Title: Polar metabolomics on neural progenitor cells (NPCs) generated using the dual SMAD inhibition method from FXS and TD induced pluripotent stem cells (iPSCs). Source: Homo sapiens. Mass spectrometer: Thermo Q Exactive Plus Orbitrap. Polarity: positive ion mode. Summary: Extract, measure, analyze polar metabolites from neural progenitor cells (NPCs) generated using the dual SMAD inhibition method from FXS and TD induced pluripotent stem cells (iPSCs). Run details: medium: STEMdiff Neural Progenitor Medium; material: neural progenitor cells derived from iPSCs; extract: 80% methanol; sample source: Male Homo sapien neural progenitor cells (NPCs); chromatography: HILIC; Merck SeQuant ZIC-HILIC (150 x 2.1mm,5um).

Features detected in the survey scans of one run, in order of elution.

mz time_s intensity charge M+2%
99.075 30 6.4e4 - -
228.123 30 3.7e4 - -
168.138 32 4.8e4 - -
312.362 32 4.0e4 - -
116.119 33 5.3e4 - -
165.113 33 3.9e4 - -
162.091 33 3.8e4 - -
111.075 33 3.4e4 - -
161.071 35 5.4e4 - -
152.107 35 5.2e4 - -
179.070 35 5.0e4 - -
125.090 35 5.0e4 - -
173.115 35 4.6e4 - -
195.113 35 4.5e4 - -
185.154 35 4.3e4 - -
400.887 35 3.7e4 - -
120.102 36 5.2e4 - -
130.164 36 4.5e4 - -
201.147 36 3.7e4 - -
173.128 38 4.1e4 - -
297.242 38 3.4e4 - -
82.066 39 4.2e4 - -
244.933 39 4.0e4 - -
174.149 39 4.0e4 - -
214.099 39 3.1e4 - -
130.164 40 4.4e4 - -
272.222 40 3.7e4 - -
101.071 42 2.2e5 - -
112.112 42 4.6e4 - -
353.207 43 4.6e4 - -
135.044 43 4.1e4 - -
169.122 43 3.8e4 - -
262.144 43 3.6e4 - -
124.112 43 3.1e4 - -
392.287 45 5.7e4 - -
286.958 45 4.1e4 - -
242.130 45 3.9e4 - -
211.133 45 3.7e4 - -
117.074 46 5.0e4 - -
290.269 46 3.7e4 - -
139.018 48 4.6e4 - -
424.363 48 3.8e4 - -
123.051 48 3.0e4 - -
130.154 49 6.0e4 - -
428.275 49 4.7e4 - -
96.056 50 8.0e4 - -
155.093 50 5.6e4 - -
168.123 50 4.3e4 - -
211.108 50 4.1e4 - -
195.138 50 3.6e4 - -
94.046 52 4.3e4 - -
168.102 52 3.9e4 - -
316.188 52 3.7e4 - -
144.077 52 3.4e4 - -
123.060 52 3.0e4 - -
137.082 53 1.9e5 - -
142.098 53 4.5e4 - -
115.070 53 3.3e4 - -
130.164 55 5.4e4 - -
244.098 55 4.7e4 - -
141.077 58 6.4e4 - -
203.107 58 5.7e4 - -
154.061 58 5.3e4 - -
277.180 58 5.0e4 - -
290.074 58 4.8e4 - -
266.140 58 4.4e4 - -
116.062 58 4.4e4 - -
204.124 58 4.4e4 - -
170.081 58 4.3e4 - -
131.064 58 4.1e4 - -
81.070 58 3.6e4 - -
169.134 59 5.5e5 - -
99.056 59 3.9e5 - -
136.087 59 3.5e5 - -
125.082 59 3.1e5 - -
157.170 59 2.6e5 - -
149.082 59 2.5e5 - -
163.098 59 2.5e5 - -
197.165 59 2.4e5 - -
152.082 59 2.2e5 - -
149.074 59 2.0e5 - -
175.098 59 2.0e5 - -
157.079 59 1.7e5 - -
134.071 59 1.5e5 - -
146.154 59 1.1e5 - -
126.103 59 1.0e5 - -
243.120 59 8.5e4 - -
231.149 59 8.1e4 - -
261.110 59 7.2e4 - -
176.093 59 6.9e4 - -
204.051 59 6.9e4 - -
161.071 59 6.8e4 - -
168.113 59 6.2e4 - -
189.113 59 5.9e4 - -
170.092 59 5.9e4 - -
127.062 59 5.8e4 - -
113.060 59 5.7e4 - -
182.093 59 5.5e4 - -
206.025 59 5.5e4 - -
337.146 59 5.4e4 - -
123.081 59 5.3e4 - -
205.108 59 5.3e4 - -
162.091 59 5.3e4 - -
273.167 59 5.3e4 - -
256.169 59 5.2e4 - -
115.050 59 4.9e4 - -
119.061 59 4.9e4 - -
214.159 59 4.8e4 - -
173.082 59 4.4e4 - -
226.216 59 4.3e4 - -
184.133 59 4.3e4 - -
286.958 59 4.2e4 - -
213.123 59 4.1e4 - -
106.087 59 3.9e4 - -
161.060 59 3.8e4 - -
212.106 59 3.7e4 - -
87.056 61 1.2e5 - -
120.056 61 5.7e4 - -
135.081 61 4.9e4 - -
138.091 61 4.4e4 - -
322.910 61 4.2e4 - -
211.133 61 3.7e4 - -
394.352 62 5.0e4 - -
243.099 62 4.6e4 - -
112.112 65 4.7e4 - -
84.064 65 3.8e4 - -
353.207 68 4.9e4 - -
288.253 68 3.6e4 - -
468.389 68 3.5e4 - -
425.215 68 3.5e4 - -
153.091 68 3.3e4 - -
244.933 69 4.8e4 - -
82.066 69 3.8e4 - -
160.087 69 2.9e4 - -
251.089 71 6.0e4 - -
122.097 71 3.9e4 - -
115.095 71 3.9e4 - -
173.129 71 3.6e4 - -
206.154 72 6.3e4 - -
208.133 72 5.2e4 - -
278.202 72 5.0e4 - -
490.426 72 4.4e4 - -
204.124 72 4.1e4 - -
140.071 72 4.1e4 - -
290.269 72 3.7e4 - -
203.121 72 3.6e4 - -
329.159 72 3.6e4 - -
482.405 72 3.5e4 - -
109.065 72 3.5e4 - -
133.097 73 4.0e4 - -
283.165 73 3.2e4 - -
523.601 75 3.9e4 - -
213.123 75 3.8e4 - -
297.242 75 3.1e4 - -
171.143 78 6.0e4 - -
135.092 78 4.4e4 - -
117.074 78 4.2e4 - -
124.052 78 3.4e4 - -
169.122 79 4.2e4 - -
107.086 79 3.9e4 - -
210.149 79 3.6e4 - -
177.127 79 3.6e4 - -
468.389 79 2.9e4 - -
186.008 81 4.6e4 - -
272.222 81 4.1e4 - -
182.118 81 3.3e4 - -
425.214 82 4.0e4 - -
277.128 84 4.3e4 - -
228.123 84 3.6e4 - -
382.877 84 3.3e4 - -
121.101 85 3.5e4 - -
304.899 86 3.6e4 - -
204.088 88 4.5e4 - -
436.342 88 4.1e4 - -
84.064 88 3.9e4 - -
101.035 89 5.7e4 - -
108.045 89 4.2e4 - -
197.154 89 3.5e4 - -
185.128 91 1.1e5 - -
177.106 91 6.2e4 - -
113.091 91 5.2e4 - -
261.110 91 5.0e4 - -
190.122 91 4.7e4 - -
393.297 91 4.7e4 - -
189.139 91 4.5e4 - -
416.373 91 4.5e4 - -
267.159 91 4.3e4 - -
178.086 91 4.3e4 - -
119.061 91 4.1e4 - -
138.091 91 4.0e4 - -
141.139 91 3.9e4 - -
351.162 91 3.7e4 - -
186.113 92 4.9e4 - -
79.042 92 4.4e4 - -
96.081 92 3.5e4 - -
140.107 92 3.4e4 - -
94.046 94 5.1e4 - -
130.123 94 4.5e4 - -
152.107 94 3.6e4 - -
140.082 95 3.9e5 - -
182.190 95 3.3e5 - -
210.197 95 8.0e4 - -
111.075 95 5.4e4 - -
113.060 95 5.3e4 - -
214.159 95 5.0e4 - -
120.102 95 4.7e4 - -
215.175 95 3.9e4 - -
161.071 95 3.4e4 - -
150.103 97 1.4e5 - -
167.093 97 1.1e5 - -
148.090 97 6.0e4 - -
229.170 97 5.7e4 - -
161.107 97 5.4e4 - -
180.113 97 5.3e4 - -
181.108 97 5.2e4 - -
147.092 97 5.0e4 - -
76.076 97 4.9e4 - -
170.137 97 4.6e4 - -
155.093 97 3.8e4 - -
188.129 97 3.7e4 - -
369.428 97 3.7e4 - -
206.103 97 3.4e4 - -
195.138 97 3.3e4 - -
234.918 98 4.1e4 - -
81.070 98 3.8e4 - -
550.628 99 5.7e4 - -
262.144 99 3.4e4 - -
195.113 101 5.7e4 - -
199.217 101 4.9e4 - -
131.064 101 4.9e4 - -
278.202 101 4.8e4 - -
223.173 101 4.6e4 - -
116.144 101 4.3e4 - -
209.069 101 3.8e4 - -
154.098 102 1.6e5 - -
153.139 102 4.9e4 - -
135.081 102 4.3e4 - -
173.128 102 4.2e4 - -
517.429 104 5.7e4 - -
129.055 104 5.2e4 - -
135.092 104 4.7e4 - -
183.095 104 4.6e4 - -
208.170 104 4.3e4 - -
797.530 108 5.7e5 1 12
820.606 108 2.8e5 - -
784.185 108 1.1e5 3 -
769.507 108 9.5e4 - -
739.825 108 8.9e4 3 -
212.106 108 5.8e4 - -
775.548 109 6.2e5 1 21
311.258 109 5.4e5 1 -
313.274 109 3.7e5 - -
337.273 109 3.7e5 - -
766.560 109 3.4e5 1 -
365.305 109 2.1e5 - -
757.536 109 2.0e5 - -
764.543 109 1.9e5 - -
749.532 109 1.7e5 - -
818.588 109 1.3e5 - -
341.305 109 1.2e5 - -
208.100 109 5.8e4 - -
212.085 109 5.7e4 - -
904.590 111 5.2e5 1 -
762.528 111 5.1e5 1 -
906.605 111 4.5e5 1 28
814.559 111 3.7e5 1 -
816.574 111 3.2e5 1 -
601.519 111 2.9e5 1 -
605.550 111 2.8e5 1 -
575.503 111 2.7e5 - -
786.526 111 2.7e5 1 -
504.324 111 2.6e5 1 -
625.519 111 2.3e5 - -
812.543 111 2.2e5 1 -
887.562 111 1.7e5 1 -
863.564 111 1.5e5 - -
889.578 111 1.5e5 - -
902.573 111 1.4e5 - -
214.099 111 7.1e4 - -
680.480 112 5.0e5 1 -
880.590 112 3.8e5 1 -
165.091 112 3.0e5 - -
520.509 112 2.3e5 - -
848.601 112 2.1e5 2 -
219.174 112 2.1e5 - -
801.553 112 1.8e5 - -
708.512 112 1.4e5 - -
804.574 112 1.3e5 2 -
703.824 112 1.2e5 3 -
878.574 112 1.1e5 - -
532.355 112 1.1e5 - -
724.528 114 4.2e5 1 -
473.399 114 3.4e5 - -
431.388 114 3.3e5 1 -
766.536 114 3.2e5 1 -
538.520 114 3.0e5 1 -
84.508 114 2.9e5 - -
870.614 114 2.7e5 2 -
429.373 114 2.7e5 - -
914.640 114 2.6e5 2 -
958.667 114 2.5e5 2 -
81.505 114 2.4e5 - -
430.380 114 2.1e5 - -
826.588 114 2.1e5 2 -
700.572 114 1.8e5 - -
740.523 114 1.6e5 - -
718.833 114 1.6e5 3 -
674.474 114 1.6e5 3 -
638.571 114 1.2e5 - -
518.457 114 1.2e5 - -
838.557 114 7.0e4 - -
768.553 115 6.1e5 1 -
700.527 115 4.2e5 - -
892.627 115 3.0e5 2 -
466.175 115 2.7e5 - -
936.653 115 2.3e5 2 -
770.568 115 2.3e5 1 -
689.149 115 1.7e5 3 -
411.362 115 1.6e5 - -
449.149 115 1.5e5 - -
690.507 115 1.4e5 - -
748.185 115 1.3e5 3 -
980.679 117 2.0e5 2 -
780.550 117 2.0e5 1 -
82.728 117 1.5e5 - -
674.511 117 1.4e5 - -
761.516 117 1.3e5 - -
718.537 118 5.8e5 1 -
808.584 118 5.2e5 1 -
340.248 118 4.9e5 - -
81.506 118 4.6e5 - -
84.397 118 4.2e5 - -
81.393 118 2.8e5 - -
84.284 118 2.7e5 - -
754.536 118 2.7e5 - -
87.176 118 2.6e5 - -
742.575 118 2.4e5 - -
330.227 118 2.3e5 - -
400.305 118 2.3e5 - -
87.510 118 2.1e5 - -
84.732 118 2.1e5 - -
444.332 118 2.0e5 - -
309.206 118 1.9e5 - -
760.676 118 1.4e5 - -
113.060 118 1.3e5 - -
81.170 118 1.2e5 - -
678.506 119 6.0e5 1 -
281.138 119 5.7e5 - -
277.180 119 5.2e5 - -
770.605 119 4.6e5 1 -
776.580 119 4.3e5 1 -
87.398 119 4.1e5 - -
341.316 119 3.5e5 - -
91.055 119 3.1e5 - -
78.504 119 2.3e5 - -
536.211 119 2.1e5 - -
441.207 119 1.8e5 - -
275.164 119 1.8e5 - -
760.526 119 1.6e5 - -
356.279 119 1.6e5 - -
98.985 119 1.3e5 - -
458.311 121 3.8e5 - -
135.081 121 3.6e5 - -
283.190 121 3.4e5 - -
430.280 121 3.0e5 - -
309.170 121 2.9e5 - -
237.112 121 2.3e5 - -
269.175 121 2.1e5 - -
449.348 121 2.1e5 - -
421.317 121 2.1e5 - -
395.242 121 2.0e5 - -
768.589 121 1.8e5 - -
442.338 121 1.7e5 - -
320.131 121 1.2e5 - -
297.242 121 1.1e5 - -
105.070 122 4.6e5 - -
446.275 122 3.8e5 - -
267.123 122 3.0e5 - -
411.237 122 3.0e5 - -
458.234 122 2.8e5 - -
716.557 122 2.8e5 - -
121.065 122 2.3e5 - -
195.138 122 2.3e5 - -
265.180 122 2.2e5 - -
359.164 122 2.2e5 - -
118.065 122 2.2e5 - -
281.175 122 2.1e5 - -
344.206 122 2.1e5 - -
209.117 122 2.0e5 - -
190.144 122 1.5e5 - -
255.159 125 5.4e5 - -
269.138 125 4.4e5 - -
163.075 125 4.0e5 - -
474.306 125 2.4e5 - -
239.128 125 2.1e5 - -
331.205 127 6.2e5 - -
675.543 127 5.6e5 1 -
309.227 127 4.3e5 - -
328.233 127 3.7e5 - -
772.584 127 2.5e5 - -
